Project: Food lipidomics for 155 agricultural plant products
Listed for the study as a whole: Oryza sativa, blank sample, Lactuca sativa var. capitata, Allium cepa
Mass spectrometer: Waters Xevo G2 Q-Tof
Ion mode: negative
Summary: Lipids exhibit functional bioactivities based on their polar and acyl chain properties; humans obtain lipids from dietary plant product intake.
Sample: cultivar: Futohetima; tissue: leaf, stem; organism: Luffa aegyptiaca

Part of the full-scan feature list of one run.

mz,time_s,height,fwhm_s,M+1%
107.0256,11,2.7e2,1,-
187.8609,11,3.4e2,5,-
109.0400,11,5.8e2,13,-
214.8803,11,3.2e2,2,-
303.9423,12,4.1e2,2,-
341.0542,12,2.6e2,2,-
141.8695,12,3.1e2,1,-
257.8213,12,4.3e2,3,-
322.7129,12,3.3e2,4,-
125.8713,13,2.7e2,1,-
341.9172,13,2.0e2,2,-
162.8384,13,3.2e2,4,-
130.0418,13,2.0e2,3,-
106.0417,13,2.4e2,5,-
137.0103,14,2.9e2,2,-
179.0562,14,4.5e2,7,-
173.0458,15,6.6e2,6,-
491.1225,15,5.7e2,7,-
114.9900,15,5.4e2,6,-
641.2280,15,4.5e2,7,-
113.0240,15,3.3e2,6,-
453.2248,15,2.3e2,8,-
467.1960,17,7.7e2,6,-
439.1615,17,7.6e2,6,-
429.1364,17,6.5e2,7,-
533.2379,17,6.2e2,8,-
161.0262,17,6.1e2,6,-
509.2040,17,3.9e2,7,-
488.1266,17,3.2e2,7,-
226.9956,20,7.7e2,8,-
493.2062,20,6.2e2,8,-
497.2376,20,4.6e2,4,-
483.0946,20,2.2e2,7,-
158.9765,20,6.8e2,11,-
577.2625,20,3.9e2,3,-
501.1137,20,3.5e2,8,-
193.0528,20,2.9e2,6,-
857.4423,21,4.8e2,4,-
907.2012,21,3.2e2,2,-
142.8823,21,2.1e2,10,-
320.7129,22,2.3e2,3,-
371.2479,22,2.1e2,2,-
840.4544,23,4.6e2,5,-
322.7178,23,3.5e2,2,-
320.7194,23,3.1e2,2,-
856.4316,23,2.2e2,2,-
106.0410,23,2.4e2,5,-
137.0176,23,2.3e2,3,-
137.0086,24,3.7e2,5,-
505.3428,24,3.0e2,3,-
821.4640,24,2.2e2,5,-
206.9729,24,5.9e2,4,-
178.9805,24,5.0e2,1,-
136.8648,24,3.4e2,2,-
146.9392,25,7.3e2,2,-
102.9495,25,4.7e2,3,-
182.9243,25,5.0e2,2,-
121.0396,25,4.3e2,2,-
369.1136,25,3.3e2,1,-
197.8915,25,2.4e2,2,-
160.9511,25,2.2e2,2,-
132.8691,25,6.2e2,3,-
858.4466,25,4.9e2,6,-
210.9474,25,3.4e2,2,-
116.9658,25,2.8e2,2,-
341.0856,26,6.1e2,3,-
148.0506,26,2.3e2,2,-
132.8669,26,4.7e2,3,-
187.8599,26,4.0e2,4,-
141.8688,27,2.7e2,2,-
842.4604,27,6.9e2,4,-
162.8406,27,2.8e2,2,-
214.8802,28,2.5e2,1,-
261.8911,28,2.2e2,2,-
158.9796,28,3.9e2,2,-
843.4630,28,2.9e2,6,-
160.8452,28,2.6e2,1,-
263.8908,28,3.2e2,1,-
841.4561,29,4.5e2,2,-
322.7215,29,3.2e2,3,-
839.4508,29,3.1e2,2,-
826.4581,29,5.7e2,2,-
187.8638,29,3.0e2,3,-
142.8854,29,2.7e2,3,-
162.8377,29,2.6e2,2,-
261.8971,30,2.7e2,5,-
324.7096,30,2.1e2,2,-
210.9504,30,4.1e2,2,-
162.8399,30,2.7e2,2,-
197.8099,31,5.7e2,4,-
119.0270,31,2.1e2,1,-
445.0807,31,5.3e2,2,-
148.0495,31,2.4e2,1,-
255.8253,31,4.0e2,4,-
220.8415,32,4.5e2,1,-
324.7139,32,2.0e2,2,-
257.8208,32,4.6e2,1,-
109.0390,32,3.4e2,3,-
503.1217,32,3.8e2,3,-
842.4601,32,3.7e2,2,-
